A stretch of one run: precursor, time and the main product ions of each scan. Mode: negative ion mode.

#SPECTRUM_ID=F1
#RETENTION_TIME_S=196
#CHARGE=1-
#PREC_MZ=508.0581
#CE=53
m/z (Th)  RA
245.0138  1.00
119.0515  0.76
106.9359  0.41
106.8991  0.43
80.9794  0.41
75.1021  0.44
66.9218  0.39
//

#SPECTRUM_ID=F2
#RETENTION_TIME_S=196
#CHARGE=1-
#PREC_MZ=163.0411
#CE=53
m/z (Th)  RA
120.0547  0.30
109.4050  0.10
92.0515  1.00
90.4880  0.12
62.1453  0.09
55.4761  0.10
53.6376  0.09
//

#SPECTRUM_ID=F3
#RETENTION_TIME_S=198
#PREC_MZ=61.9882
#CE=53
m/z (Th)  RA
61.9883  1.00
//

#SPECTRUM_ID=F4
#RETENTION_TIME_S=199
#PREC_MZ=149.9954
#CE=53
m/z (Th)  RA
149.9955  1.00
139.0441  0.47
106.0061  0.87
94.9116  0.61
58.9158  0.45
//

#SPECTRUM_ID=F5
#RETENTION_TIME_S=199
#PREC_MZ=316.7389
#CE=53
m/z (Th)  RA
316.7387  0.41
282.1460  0.11
223.0898  0.11
199.1131  0.12
126.9063  1.00
//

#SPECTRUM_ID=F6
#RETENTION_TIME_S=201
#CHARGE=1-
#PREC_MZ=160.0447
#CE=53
m/z (Th)  RA
115.4770  0.60
91.9769  1.00
90.1694  0.63
84.8352  0.60
82.1508  0.57
76.0221  0.57
75.2146  0.55
74.6755  0.54
70.1249  0.71
65.2106  0.62
//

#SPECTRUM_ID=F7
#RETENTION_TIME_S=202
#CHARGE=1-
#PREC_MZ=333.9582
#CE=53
m/z (Th)  RA
254.0534  0.66
127.2590  0.55
126.9067  1.00
79.7621  0.44
70.3678  0.43
68.1972  0.54
//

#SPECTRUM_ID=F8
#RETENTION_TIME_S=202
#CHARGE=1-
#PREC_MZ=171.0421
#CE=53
m/z (Th)  RA
148.6161  0.15
124.6410  0.11
100.0415  1.00
99.6302  0.11
91.9773  0.13
69.7639  0.12
66.7643  0.11
//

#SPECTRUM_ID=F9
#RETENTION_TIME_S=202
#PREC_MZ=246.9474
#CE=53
m/z (Th)  RA
167.0360  0.82
165.0570  0.18
152.0125  0.96
123.0467  0.20
121.0672  0.20
121.0311  0.06
119.0515  0.22
108.0230  1.00
98.9631  0.04
96.9611  0.15
81.9540  0.06
80.0272  0.06
79.9577  0.08
//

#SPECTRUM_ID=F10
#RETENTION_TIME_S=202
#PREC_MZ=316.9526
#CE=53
m/z (Th)  RA
298.2342  0.13
126.9063  1.00
63.0181  0.10
//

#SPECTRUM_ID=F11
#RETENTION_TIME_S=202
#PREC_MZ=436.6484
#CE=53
m/z (Th)  RA
300.1169  0.13
126.9061  1.00
108.4864  0.12
95.6845  0.11
91.9738  0.26
86.8022  0.12
77.7617  0.12
62.4713  0.11
54.1573  0.12
//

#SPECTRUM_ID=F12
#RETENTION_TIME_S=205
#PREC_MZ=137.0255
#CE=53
m/z (Th)  RA
137.0256  0.06
93.0354  1.00
65.0396  0.05
//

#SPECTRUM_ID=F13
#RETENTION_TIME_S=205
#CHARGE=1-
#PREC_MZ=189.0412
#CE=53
m/z (Th)  RA
189.0410  0.31
174.0179  0.10
129.8342  0.08
129.0208  1.00
99.0098  0.63
98.0022  0.08
91.9771  0.11
91.9721  0.09
86.0013  0.10
68.9982  0.18
58.0058  0.11
56.9339  0.06
//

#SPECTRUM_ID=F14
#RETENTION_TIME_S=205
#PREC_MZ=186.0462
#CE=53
m/z (Th)  RA
186.0460  0.81
148.1322  0.17
118.6414  0.16
114.0257  1.00
109.3362  0.17
83.6574  0.17
82.2790  0.19
72.2327  0.14
69.1849  0.14
52.7640  0.13
//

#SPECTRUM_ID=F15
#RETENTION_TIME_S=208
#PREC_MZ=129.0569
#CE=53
m/z (Th)  RA
129.0569  1.00
99.0101  0.35
91.9773  0.63
84.9438  0.80
70.0833  0.22
68.9984  0.29
58.0062  0.35
52.9804  0.23
//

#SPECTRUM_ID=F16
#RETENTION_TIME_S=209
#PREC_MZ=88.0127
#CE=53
m/z (Th)  RA
88.0129  1.00
63.8698  0.25
63.3779  0.27
56.7347  0.28
52.3293  0.27
//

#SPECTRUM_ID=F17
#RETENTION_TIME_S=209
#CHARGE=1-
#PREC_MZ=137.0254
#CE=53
m/z (Th)  RA
94.0388  1.00
93.0354  0.15
//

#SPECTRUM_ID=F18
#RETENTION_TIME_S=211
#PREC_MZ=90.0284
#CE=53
m/z (Th)  RA
90.0285  1.00
88.0127  0.02
73.1355  0.01
72.0174  0.03
66.3034  0.02
62.4953  0.01
52.5968  0.01
//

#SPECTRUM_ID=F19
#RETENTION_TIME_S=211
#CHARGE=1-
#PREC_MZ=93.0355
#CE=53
m/z (Th)  RA
93.0354  1.00
75.0243  0.01
65.0396  0.05
//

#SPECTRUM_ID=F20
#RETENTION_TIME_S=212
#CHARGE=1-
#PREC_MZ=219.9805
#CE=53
m/z (Th)  RA
219.9801  0.11
140.0338  0.05
138.0290  0.32
94.0387  1.00
93.0355  0.19
//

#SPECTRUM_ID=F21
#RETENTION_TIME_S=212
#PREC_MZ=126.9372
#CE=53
m/z (Th)  RA
82.9465  1.00
//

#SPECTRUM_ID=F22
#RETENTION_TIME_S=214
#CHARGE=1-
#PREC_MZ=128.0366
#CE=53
m/z (Th)  RA
128.0367  1.00
84.0460  0.01
82.0304  0.03
//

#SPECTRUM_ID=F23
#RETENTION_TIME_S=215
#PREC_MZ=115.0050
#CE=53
m/z (Th)  RA
110.0357  0.16
105.5018  0.16
102.5321  0.14
79.6422  0.14
71.0140  1.00
55.9502  0.15
//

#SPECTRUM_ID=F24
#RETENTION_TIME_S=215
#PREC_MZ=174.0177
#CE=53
m/z (Th)  RA
174.0186  0.12
128.0730  0.11
94.0386  1.00
93.0359  0.13
91.9760  0.13
79.9578  0.74
69.0274  0.09
//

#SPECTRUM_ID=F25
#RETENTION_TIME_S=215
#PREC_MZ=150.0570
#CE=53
m/z (Th)  RA
150.0574  0.23
93.0354  1.00
//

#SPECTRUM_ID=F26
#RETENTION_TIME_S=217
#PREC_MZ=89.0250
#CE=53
m/z (Th)  RA
89.0251  1.00
87.0094  0.02
73.9428  0.01
71.0140  0.03
//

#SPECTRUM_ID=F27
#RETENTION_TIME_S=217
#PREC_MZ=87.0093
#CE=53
m/z (Th)  RA
87.0094  1.00
66.5891  0.06
64.9629  0.07
61.6605  0.05
59.0135  0.07
58.5071  0.06
53.8043  0.06
//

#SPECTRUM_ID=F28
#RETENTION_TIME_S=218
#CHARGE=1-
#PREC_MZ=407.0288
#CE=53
m/z (Th)  RA
216.9815  0.23
137.0256  0.30
93.0353  1.00
92.8808  0.15
82.9700  0.13
66.9212  0.11
//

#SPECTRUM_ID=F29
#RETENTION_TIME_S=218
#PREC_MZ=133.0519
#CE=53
m/z (Th)  RA
133.0521  1.00
75.0094  0.13
72.9933  0.14
71.0138  0.28
//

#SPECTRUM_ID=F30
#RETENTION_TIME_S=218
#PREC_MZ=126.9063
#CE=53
m/z (Th)  RA
126.9064  1.00
82.9467  0.10
74.5961  0.02
65.4741  0.02
//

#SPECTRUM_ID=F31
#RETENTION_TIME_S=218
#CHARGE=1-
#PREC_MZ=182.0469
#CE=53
m/z (Th)  RA
182.0470  0.34
138.0573  1.00
120.0968  0.11
108.0467  0.70
//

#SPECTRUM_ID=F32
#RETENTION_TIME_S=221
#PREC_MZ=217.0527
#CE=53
m/z (Th)  RA
137.0257  0.31
93.0354  1.00
//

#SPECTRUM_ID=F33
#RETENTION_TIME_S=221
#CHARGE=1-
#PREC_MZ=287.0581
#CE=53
m/z (Th)  RA
287.0588  0.49
115.0222  1.00
99.0097  0.14
91.9755  0.23
//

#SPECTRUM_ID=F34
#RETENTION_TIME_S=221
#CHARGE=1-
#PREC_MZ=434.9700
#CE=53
m/z (Th)  RA
381.3503  0.18
190.9256  0.17
137.0254  0.39
133.8996  0.17
112.9056  0.19
93.0353  1.00
//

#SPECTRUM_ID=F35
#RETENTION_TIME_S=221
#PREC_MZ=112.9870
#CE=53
m/z (Th)  RA
96.6240  0.11
87.9915  0.11
85.6576  0.10
83.7589  0.11
72.8603  0.10
68.9958  1.00
63.7405  0.11
58.3770  0.10
//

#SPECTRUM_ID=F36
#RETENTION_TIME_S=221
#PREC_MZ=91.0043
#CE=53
m/z (Th)  RA
74.4241  1.00
59.0812  0.95
//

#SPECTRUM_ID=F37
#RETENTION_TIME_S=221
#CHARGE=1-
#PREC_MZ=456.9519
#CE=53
m/z (Th)  RA
456.9525  0.08
319.2167  0.07
307.0621  0.07
168.7953  0.06
137.0255  0.30
94.1291  0.06
93.0354  1.00
91.9773  0.07
//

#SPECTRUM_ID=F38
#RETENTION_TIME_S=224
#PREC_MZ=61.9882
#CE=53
m/z (Th)  RA
61.9884  1.00
//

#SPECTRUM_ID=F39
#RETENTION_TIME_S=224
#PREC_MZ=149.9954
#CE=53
m/z (Th)  RA
149.9955  0.36
106.0061  0.43
95.9129  0.14
93.0353  1.00
61.9176  0.14
//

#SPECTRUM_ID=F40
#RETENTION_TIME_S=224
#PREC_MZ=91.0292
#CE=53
m/z (Th)  RA
91.0293  1.00
85.6877  0.16
83.3461  0.18
70.3885  0.16
65.2376  0.14
50.8832  0.16
//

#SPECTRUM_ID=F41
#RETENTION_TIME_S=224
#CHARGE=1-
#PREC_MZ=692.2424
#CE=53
m/z (Th)  RA
216.9822  0.08
137.0253  0.17
93.0353  1.00
//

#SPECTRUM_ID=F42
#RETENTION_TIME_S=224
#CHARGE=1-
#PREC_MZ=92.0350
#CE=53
m/z (Th)  RA
92.0353  1.00
74.1097  0.26
64.9990  0.21
62.1469  0.21
59.8499  0.19
54.5324  0.19
//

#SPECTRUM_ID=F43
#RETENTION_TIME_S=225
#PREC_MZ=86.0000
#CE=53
m/z (Th)  RA
86.0001  1.00
59.6951  0.13
59.1832  0.14
52.9303  0.14
52.4697  0.12
51.6377  0.11
50.6064  0.13
//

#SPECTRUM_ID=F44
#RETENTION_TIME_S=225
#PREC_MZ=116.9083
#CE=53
m/z (Th)  RA
99.9268  0.95
73.0297  1.00
56.9471  0.35
//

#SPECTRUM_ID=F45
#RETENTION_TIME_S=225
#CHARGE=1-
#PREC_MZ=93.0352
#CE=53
m/z (Th)  RA
93.0354  1.00
70.0398  0.02
65.9982  0.02
65.0398  0.05
//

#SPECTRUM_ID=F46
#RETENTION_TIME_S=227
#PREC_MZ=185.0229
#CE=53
m/z (Th)  RA
157.2351  0.83
126.7582  0.59
105.7624  0.72
91.9760  1.00
84.3048  0.70
79.3070  0.71
69.2509  0.64
60.6850  0.54
//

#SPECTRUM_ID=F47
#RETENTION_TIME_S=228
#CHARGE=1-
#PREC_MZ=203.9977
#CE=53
m/z (Th)  RA
203.9983  0.31
175.0086  0.07
124.0417  1.00
96.0465  0.44
94.0310  0.06
91.9751  0.08
69.9883  0.05
//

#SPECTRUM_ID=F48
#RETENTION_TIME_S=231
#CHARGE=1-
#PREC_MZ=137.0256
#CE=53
m/z (Th)  RA
137.0255  0.06
93.0354  1.00
65.0397  0.06
//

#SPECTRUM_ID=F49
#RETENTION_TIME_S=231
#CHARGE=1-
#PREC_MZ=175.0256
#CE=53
m/z (Th)  RA
164.2797  0.29
160.9347  0.29
160.2822  0.30
149.4195  0.26
142.5041  0.29
142.3355  0.26
130.8101  0.31
87.0095  1.00
75.2988  0.25
62.4110  0.27
60.0608  0.23
57.3246  0.22
51.1350  0.25
//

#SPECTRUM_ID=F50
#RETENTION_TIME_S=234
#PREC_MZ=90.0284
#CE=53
m/z (Th)  RA
90.0283  1.00
88.0128  0.02
87.9649  0.02
67.9085  0.02
57.9174  0.02
//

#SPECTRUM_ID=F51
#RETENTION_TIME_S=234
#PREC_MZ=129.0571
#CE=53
m/z (Th)  RA
92.3410  0.55
91.9760  1.00
51.3918  0.42
51.3247  0.48
50.1512  0.45
//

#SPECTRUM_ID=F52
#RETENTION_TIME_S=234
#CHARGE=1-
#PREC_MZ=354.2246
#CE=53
m/z (Th)  RA
61.9883  1.00
//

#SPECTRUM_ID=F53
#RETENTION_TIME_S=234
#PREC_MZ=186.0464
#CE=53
m/z (Th)  RA
186.0464  0.90
114.0257  1.00
106.7328  0.05
92.7727  0.05
64.5787  0.05
62.3792  0.04
58.8808  0.04
//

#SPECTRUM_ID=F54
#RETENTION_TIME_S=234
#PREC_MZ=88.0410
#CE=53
m/z (Th)  RA
88.0409  1.00
73.4741  0.13
71.4932  0.16
69.1497  0.14
66.7627  0.13
64.8863  0.13
52.9779  0.13
//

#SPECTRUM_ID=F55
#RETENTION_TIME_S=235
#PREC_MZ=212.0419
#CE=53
m/z (Th)  RA
170.3141  0.37
136.2137  0.33
111.6774  0.36
104.6826  0.33
75.8852  0.33
66.6015  0.31
61.9883  1.00
59.1404  0.29
//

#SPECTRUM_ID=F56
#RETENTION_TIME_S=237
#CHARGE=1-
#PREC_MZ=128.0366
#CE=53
m/z (Th)  RA
128.0369  1.00
100.7885  0.17
85.9234  0.15
80.1205  0.15
//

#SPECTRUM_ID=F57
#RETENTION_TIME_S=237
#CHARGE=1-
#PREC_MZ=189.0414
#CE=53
m/z (Th)  RA
130.0238  1.00
72.0544  0.44
70.0132  0.40
69.0906  0.36
59.9615  0.45
//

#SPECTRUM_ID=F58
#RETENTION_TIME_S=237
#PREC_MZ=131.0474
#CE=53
m/z (Th)  RA
123.8268  0.23
114.6886  0.26
106.3927  0.24
91.9753  0.35
88.0410  1.00
86.9518  0.28
62.6185  0.20
57.5176  0.26
//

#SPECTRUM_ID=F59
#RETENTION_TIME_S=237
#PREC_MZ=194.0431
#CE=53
m/z (Th)  RA
106.9821  0.10
80.9655  0.09
79.9577  1.00
//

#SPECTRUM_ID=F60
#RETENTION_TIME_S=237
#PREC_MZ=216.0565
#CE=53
m/z (Th)  RA
216.0567  0.80
114.0259  1.00
91.9743  0.06
75.0346  0.06
71.0140  0.07
//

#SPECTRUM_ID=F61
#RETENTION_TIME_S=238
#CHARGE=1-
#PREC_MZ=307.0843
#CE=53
m/z (Th)  RA
307.0857  1.00
203.1655  0.54
115.0222  0.88
85.0107  0.54
71.0140  0.54
//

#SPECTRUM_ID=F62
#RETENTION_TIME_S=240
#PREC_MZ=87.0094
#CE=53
m/z (Th)  RA
87.0095  1.00
83.0056  0.13
79.9116  0.11
58.9341  0.12
//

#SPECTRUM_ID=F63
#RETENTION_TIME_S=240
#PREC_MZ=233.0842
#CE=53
m/z (Th)  RA
233.0842  1.00
221.0789  0.11
181.9819  0.11
153.0569  0.22
142.9467  0.15
115.0220  0.64
110.1202  0.10
91.9741  0.22
89.0253  0.36
79.9577  0.12
//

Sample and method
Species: Rattus norvegicus
Acquired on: Thermo Q Exactive Orbitrap
Preparation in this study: Serum (100 µL) extracted with cold methanol/acetone/acetonitrile (1:1:1), dried, reconstituted in methanol/acetonitrile; ZIC-HILIC LC-HRMS on Q Exactive Orbitrap, data-dependent MS2, Compound Discoverer.
Health: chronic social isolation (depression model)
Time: 3 weeks treatment
Treatment: vehicle (saline)
Material: serum
Run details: group: Chronic social isolation
Title: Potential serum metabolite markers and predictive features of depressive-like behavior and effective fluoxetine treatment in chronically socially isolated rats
